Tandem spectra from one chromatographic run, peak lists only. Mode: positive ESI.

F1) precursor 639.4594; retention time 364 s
VERY STRONG | 184.0724
STRONG | 365.1351
MEDIUM | 124.9975,553.2943,105.0688,271.1503,637.3624,159.1178,142.0604,341.2060

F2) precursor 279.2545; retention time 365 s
VERY STRONG | 149.0232
MEDIUM | 121.0290,150.0248
WEAK | 173.1344,123.0370,91.0336,227.0675,131.0907,120.0192,141.8963

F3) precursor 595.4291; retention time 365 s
VERY STRONG | 319.2254
STRONG | 509.2695,155.0691,517.3724,301.1395,593.3630,320.2252,156.0750,171.0612,142.0623

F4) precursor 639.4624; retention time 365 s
VERY STRONG | 184.0735
STRONG | 365.1357
MEDIUM | 607.3768,207.1234,636.4256,637.3845,155.0652,607.8780,137.0935,341.2045

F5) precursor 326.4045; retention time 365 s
VERY STRONG | 186.2212
MEDIUM | 161.0929,179.1090,118.0730,157.0998,261.2671,169.9958,173.1344,136.9864,172.1259

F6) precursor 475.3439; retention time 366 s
VERY STRONG | 473.3391,473.2865
STRONG | 151.1113,459.2750,189.1760,279.2046,261.0999,317.2025,411.3148,277.1682

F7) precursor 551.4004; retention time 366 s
VERY STRONG | 465.2444,549.3333
STRONG | 549.3696,199.0957,171.0636,533.3444,233.1129,127.0395,519.8367
MEDIUM | 320.2341

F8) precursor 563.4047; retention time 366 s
VERY STRONG | 561.3353
STRONG | 267.1213
MEDIUM | 267.1558,211.0907,305.1320,239.1470,447.2336,403.2734,268.1594,323.2588

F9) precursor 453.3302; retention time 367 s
VERY STRONG | 450.2957,451.2794,279.2310
STRONG | 126.1608,123.1171,191.1475,302.1906,147.1144,438.2612,161.1356

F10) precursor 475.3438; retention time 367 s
VERY STRONG | 473.3415
STRONG | 473.2862,109.0971,472.3031,318.2098,234.0816,284.1605,264.1709,279.2476,335.1819

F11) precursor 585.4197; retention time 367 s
VERY STRONG | 583.3694
STRONG | 320.2196,431.2896,319.2196,141.1250,475.2765,207.1339,293.2080,583.3135,316.9367

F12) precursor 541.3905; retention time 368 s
VERY STRONG | 539.3543
STRONG | 227.1266,538.3459,223.1442
MEDIUM | 133.0858,261.1149,151.1093,281.2430,401.2257,538.8217

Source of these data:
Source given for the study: LapTop
Acquired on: maXis
Study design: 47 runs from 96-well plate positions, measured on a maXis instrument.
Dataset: LapTop v2
